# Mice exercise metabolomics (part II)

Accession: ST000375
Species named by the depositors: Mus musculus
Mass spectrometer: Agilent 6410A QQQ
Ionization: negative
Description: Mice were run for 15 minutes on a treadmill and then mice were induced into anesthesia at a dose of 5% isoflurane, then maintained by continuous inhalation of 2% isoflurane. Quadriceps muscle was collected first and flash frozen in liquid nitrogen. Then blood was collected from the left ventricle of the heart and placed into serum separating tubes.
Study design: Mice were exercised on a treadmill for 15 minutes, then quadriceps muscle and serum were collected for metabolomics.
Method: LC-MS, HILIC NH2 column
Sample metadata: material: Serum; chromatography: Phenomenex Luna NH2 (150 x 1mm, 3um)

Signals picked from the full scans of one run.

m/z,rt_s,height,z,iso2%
359.049,808,1.3e3,-,-
337.067,809,3.7e3,1,-
102.061,809,2.5e3,-,-
375.023,809,2.0e3,-,-
208.025,809,1.8e3,-,-
390.997,809,1.4e3,-,-
369.017,809,1.3e3,-,-
186.007,809,1.2e3,-,-
375.082,809,1.2e3,-,-
301.975,809,1.1e3,-,-
289.973,809,1.1e3,-,-
227.209,810,1.2e3,-,-
224.000,811,2.1e3,-,-
369.012,811,1.3e3,-,-
562.039,815,2.5e3,1,-
165.046,815,1.3e3,-,-
578.013,816,3.0e3,1,15
157.130,816,2.4e3,-,-
132.943,816,2.2e3,-,-
684.087,816,1.2e3,-,-
143.114,817,1.4e3,-,-
193.059,818,1.6e3,-,-
124.013,818,1.1e3,-,-
285.053,819,1.2e3,-,-
122.972,820,1.4e3,-,-
160.066,821,1.2e3,-,-
61.993,822,2.8e3,-,-
177.046,822,1.6e3,-,-
135.036,822,1.4e3,-,-
447.275,822,1.2e3,-,-
135.037,823,1.3e3,-,-
256.242,823,1.2e3,-,-
194.944,825,1.6e3,-,-
247.054,826,1.7e3,-,-
171.143,826,1.5e3,-,-
233.052,828,1.3e3,-,-
514.305,829,1.1e3,-,-
232.928,830,3.3e3,-,-
204.918,832,2.9e3,-,-
143.110,832,1.3e3,-,-
174.064,832,1.3e3,-,-
132.036,834,1.3e3,-,-
285.050,834,1.1e3,-,-
283.268,837,2.5e3,1,-
242.084,837,1.9e3,-,-
449.292,837,1.4e3,-,-
124.012,838,1.2e3,-,-
115.082,838,1.1e3,-,-
168.047,839,2.1e3,-,-
192.910,840,1.5e3,-,-
447.275,840,1.2e3,-,-
96.975,841,1.1e3,-,-
208.075,844,2.3e3,-,-
416.274,844,1.2e3,-,-
122.977,844,1.0e3,-,-
263.045,845,1.3e3,-,-
581.371,846,1.3e3,-,-
283.271,847,2.7e3,1,-
177.048,847,1.6e3,-,-
173.047,848,1.1e3,-,-
292.835,850,1.1e3,-,-
233.054,850,1.0e3,-,-
156.995,851,2.2e3,-,-
275.117,851,1.0e3,-,-
261.137,853,1.3e3,-,-
285.107,854,1.9e3,-,-
447.279,854,1.1e3,-,-
173.963,855,2.1e3,-,-
225.104,855,1.5e3,-,-
192.909,856,2.3e3,-,-
176.989,856,1.2e3,-,-
196.999,857,1.1e3,-,-
222.892,858,1.2e3,-,-
248.876,859,2.1e3,-,-
224.171,859,1.2e3,-,-
156.996,860,2.7e3,-,-
358.807,861,1.1e3,-,-
270.867,863,2.2e3,-,-
623.355,863,1.9e3,1,-
238.867,863,1.7e3,-,-
230.918,863,1.2e3,-,-
433.300,864,2.3e3,-,-
277.135,864,1.1e3,-,-
232.922,865,2.4e3,-,-
174.961,865,1.9e3,-,-
275.112,865,1.1e3,-,-
114.983,866,1.1e3,-,-
449.286,866,1.0e3,-,-
208.075,867,2.4e3,-,-
1040.039,867,1.7e3,1,-
176.986,867,1.2e3,-,-
192.907,868,2.0e3,-,-
141.021,869,2.4e3,-,-
270.937,869,1.5e3,-,-
222.889,869,1.2e3,-,-
293.036,870,1.2e3,-,-
173.964,871,2.1e3,-,-
230.916,871,1.7e3,-,-
445.058,874,1.8e3,-,-
224.171,875,1.7e3,-,-
126.910,875,1.3e3,-,-
192.911,876,2.3e3,-,-
156.951,876,1.3e3,-,-
114.985,877,1.2e3,-,-
78.964,877,1.2e3,-,-
156.996,878,3.8e3,-,-
387.125,878,2.6e3,-,-
94.986,878,2.3e3,-,-
150.952,878,1.5e3,-,-
165.047,878,1.3e3,-,-
449.293,878,1.2e3,-,-
157.132,879,1.9e3,-,-
133.001,879,1.2e3,-,-
124.016,879,1.1e3,-,-
425.078,879,1.1e3,-,-
230.919,880,2.1e3,-,-
174.964,880,1.4e3,-,-
222.894,880,1.3e3,-,-
283.270,882,2.7e3,-,-
176.991,882,1.5e3,-,-
374.780,883,2.0e3,-,-
358.805,883,1.7e3,-,-
171.145,883,1.3e3,-,-
156.919,884,1.2e3,-,-
136.945,885,2.5e3,-,-
94.988,885,2.2e3,-,-
126.911,885,1.3e3,-,-
621.339,886,3.5e3,1,-
276.860,886,2.4e3,-,-
270.865,887,3.1e3,-,-
248.877,887,2.4e3,-,-
256.244,887,1.3e3,-,-
60.998,888,2.5e3,-,-
254.880,888,1.4e3,-,-
308.843,888,1.0e3,-,-
238.867,889,2.9e3,-,-
270.935,889,1.4e3,-,-
196.933,889,1.2e3,-,-
449.297,889,1.2e3,-,-
259.123,889,1.0e3,-,-
292.838,890,2.6e3,-,-
72.975,890,1.4e3,-,-
272.857,890,1.2e3,-,-
198.916,892,1.2e3,-,-
192.962,893,2.5e3,-,-
595.322,894,2.5e3,1,-
230.866,894,1.4e3,-,-
190.907,894,1.3e3,-,-
294.842,894,1.1e3,-,-
261.140,896,1.2e3,-,-
194.948,896,1.0e3,-,-
270.939,897,1.5e3,-,-
254.881,897,1.3e3,-,-
249.024,898,3.0e3,-,-
348.833,899,1.1e3,-,-
239.042,901,2.2e3,-,-
194.941,903,1.3e3,-,-
358.808,903,1.1e3,-,-
176.052,904,3.1e3,-,-
752.120,904,1.0e3,-,-
714.169,905,2.3e3,-,-
416.275,906,1.1e3,-,-
253.028,907,1.3e3,-,-
593.313,907,1.2e3,-,-
559.312,908,1.1e3,-,-
190.904,908,1.1e3,-,-
232.926,909,3.7e3,-,-
573.329,909,1.8e3,1,-
473.277,909,1.0e3,-,-
275.119,910,1.0e3,-,-
531.289,911,1.1e3,-,-
399.283,912,1.5e3,-,-
228.104,912,1.2e3,-,-
514.309,912,1.2e3,-,-
419.949,913,3.3e3,1,31
689.072,913,3.1e3,-,-
128.042,913,3.0e3,-,-
403.976,913,2.6e3,-,-
143.054,913,2.5e3,-,-
157.129,913,2.2e3,-,-
635.146,913,2.1e3,1,-
254.079,913,2.0e3,-,-
399.275,913,1.7e3,-,-
288.073,913,1.6e3,-,-
711.056,913,1.4e3,-,-
145.063,913,1.3e3,-,-
441.935,913,1.3e3,-,-
160.014,913,1.3e3,-,-
260.096,913,1.1e3,-,-
727.030,914,2.3e3,-,-
673.102,914,1.9e3,1,-
459.269,914,1.6e3,-,-
193.061,915,1.8e3,-,-
469.363,915,1.5e3,-,-
473.269,915,1.1e3,-,-
357.228,916,2.2e3,-,-
445.244,916,1.9e3,-,-
441.343,916,1.7e3,-,-
256.242,916,1.3e3,-,-
133.000,916,1.2e3,-,-
227.207,916,1.1e3,-,-
441.928,916,1.0e3,-,-
196.999,917,1.3e3,-,-
581.371,917,1.2e3,-,-
471.293,917,1.1e3,-,-
208.076,918,2.9e3,-,-
285.108,918,2.2e3,-,-
177.045,918,1.8e3,-,-
457.291,918,1.1e3,-,-
134.938,919,1.1e3,-,-
411.345,920,2.5e3,-,-
209.074,920,1.4e3,-,-
344.218,920,1.4e3,-,-
416.269,920,1.2e3,-,-
277.136,920,1.1e3,-,-
194.944,921,1.6e3,-,-
171.143,921,1.5e3,-,-
156.952,921,1.2e3,-,-
225.103,922,1.5e3,-,-
230.915,922,1.1e3,-,-
389.189,923,2.5e3,-,-
383.302,923,1.6e3,-,-
404.217,923,1.2e3,-,-
330.984,923,1.1e3,-,-
489.267,923,1.1e3,-,-
176.050,924,3.0e3,-,-
375.176,924,2.6e3,-,-
359.201,924,1.4e3,-,-
401.221,925,1.1e3,-,-
361.164,926,1.7e3,-,-
285.053,926,1.5e3,-,-
308.842,926,1.2e3,-,-
369.304,927,3.4e3,-,-
385.285,927,2.3e3,-,-
329.191,927,2.1e3,-,-
225.099,927,1.1e3,-,-
192.075,927,1.0e3,-,-
301.174,928,3.5e3,-,-
270.874,928,3.0e3,-,-
331.172,928,1.5e3,-,-
155.953,929,1.7e3,-,-
313.237,929,1.5e3,-,-
359.194,929,1.4e3,-,-
261.136,929,1.3e3,-,-
230.918,929,1.3e3,-,-
449.280,929,1.2e3,-,-
224.172,929,1.1e3,-,-
416.274,930,1.2e3,-,-
333.158,930,1.1e3,-,-
272.099,931,1.2e3,-,-
317.163,931,1.1e3,-,-
345.037,931,1.1e3,-,-
173.964,932,3.1e3,-,-
287.153,932,3.1e3,-,-
365.193,932,1.6e3,-,-
292.837,932,1.3e3,-,-
127.047,932,1.3e3,-,-
136.943,934,3.8e3,-,-
433.301,934,2.2e3,-,-
194.943,934,1.7e3,-,-
134.941,934,1.4e3,-,-
445.298,934,1.3e3,-,-
259.127,935,3.3e3,-,-
263.045,935,1.4e3,-,-
174.962,936,2.5e3,-,-
254.882,936,1.5e3,-,-
345.158,936,1.4e3,-,-
185.088,936,1.2e3,-,-
363.175,936,1.1e3,-,-
245.113,937,2.8e3,-,-
321.165,937,2.1e3,-,-
199.104,937,1.2e3,-,-
176.052,938,3.2e3,-,-
141.023,938,2.7e3,-,-
273.128,938,2.5e3,-,-
231.099,939,3.0e3,-,-
271.196,939,2.2e3,-,-
150.953,939,1.4e3,-,-
377.187,939,1.0e3,-,-
310.848,939,1.0e3,-,-
270.937,940,2.0e3,-,-
156.949,940,1.5e3,-,-
289.129,940,1.4e3,-,-
449.295,940,1.3e3,-,-
258.929,940,1.1e3,-,-
127.082,941,2.2e3,-,-
249.103,941,2.1e3,-,-
399.111,941,1.9e3,-,-
321.158,941,1.5e3,-,-
157.054,941,1.2e3,-,-
257.176,942,3.7e3,-,-
292.891,942,1.1e3,-,-
256.244,942,1.1e3,-,-
277.127,943,1.6e3,-,-
143.073,943,1.4e3,-,-
293.120,943,1.0e3,-,-
238.867,944,1.6e3,-,-
133.000,944,1.1e3,-,-
359.171,944,1.0e3,-,-
285.105,945,3.0e3,-,-
308.893,945,1.2e3,-,-
325.174,946,3.1e3,1,-
219.088,946,2.0e3,-,-
217.111,946,2.0e3,-,-
254.881,946,1.9e3,-,-
194.944,946,1.6e3,-,-
188.064,946,1.3e3,-,-
212.920,946,1.1e3,-,-
114.932,947,3.8e3,-,-
173.049,947,3.8e3,-,-
229.150,947,3.5e3,-,-
130.058,947,2.0e3,-,-
229.079,947,2.0e3,-,-
192.073,947,1.1e3,-,-
192.910,948,3.7e3,-,-
203.095,948,2.1e3,-,-
204.919,948,2.0e3,-,-
307.144,948,1.1e3,-,-
116.967,949,2.9e3,-,-
248.876,949,2.8e3,-,-
191.063,949,2.5e3,-,-
214.934,949,1.1e3,-,-
125.102,950,2.0e3,-,-
238.986,950,1.6e3,-,-
131.000,950,1.3e3,-,-
209.079,950,1.2e3,-,-
225.065,951,2.8e3,-,-
197.021,951,1.7e3,-,-
183.015,951,1.3e3,-,-
129.097,951,1.3e3,-,-
155.075,951,1.0e3,-,-
141.027,953,3.0e3,-,-
254.886,953,1.5e3,-,-
651.104,953,1.4e3,-,-
177.049,954,2.6e3,-,-
313.055,954,2.3e3,-,-
148.044,954,1.2e3,-,-
255.100,954,1.1e3,-,-
117.028,955,3.8e3,1,-
157.000,955,2.8e3,-,-
344.042,955,1.9e3,-,-
190.912,955,1.2e3,-,-
348.842,955,1.1e3,-,-
138.951,956,3.2e3,-,-
283.275,956,2.4e3,-,-
176.057,956,2.2e3,-,-
174.976,956,2.0e3,-,-
276.866,956,1.7e3,-,-
143.118,956,1.4e3,-,-
248.984,957,3.3e3,-,-
170.980,957,2.7e3,-,-
638.074,957,2.1e3,1,-
238.872,957,1.6e3,-,-
236.999,957,1.2e3,-,-
94.987,958,2.8e3,-,-
74.033,958,2.0e3,-,-
176.990,958,1.6e3,-,-
204.925,958,1.5e3,-,-
136.036,958,1.4e3,-,-
171.147,958,1.1e3,-,-
624.057,959,2.8e3,1,14
208.081,959,2.1e3,-,-
285.111,959,2.0e3,-,-
150.958,959,1.9e3,-,-
292.840,959,1.5e3,-,-
308.897,959,1.3e3,-,-
230.923,959,1.2e3,-,-
98.962,959,1.0e3,-,-
192.968,960,2.4e3,-,-
564.073,960,1.1e3,-,-
572.086,961,2.7e3,1,-
194.947,962,1.5e3,-,-
61.002,962,1.3e3,-,-
174.965,963,2.3e3,-,-
193.061,963,1.5e3,-,-
300.059,963,1.3e3,-,-
156.952,963,1.2e3,-,-
192.964,964,2.2e3,-,-
263.048,964,1.3e3,-,-
459.038,965,1.9e3,-,-
173.048,965,1.8e3,-,-
243.036,965,1.4e3,-,-
496.991,965,1.3e3,-,-
259.028,966,3.6e3,-,-
114.932,966,3.4e3,-,-
138.948,966,3.2e3,-,-
173.964,966,2.7e3,-,-
230.024,966,2.5e3,-,-
211.007,966,1.9e3,-,-
326.940,966,1.8e3,-,-
326.992,966,1.7e3,-,-
229.151,966,1.3e3,-,-
176.938,966,1.2e3,-,-
85.037,967,1.8e3,-,-
560.083,967,1.4e3,-,-
212.922,967,1.3e3,-,-
238.867,967,1.1e3,-,-
78.966,968,1.6e3,-,-
264.050,968,1.3e3,-,-
349.052,968,1.3e3,-,-
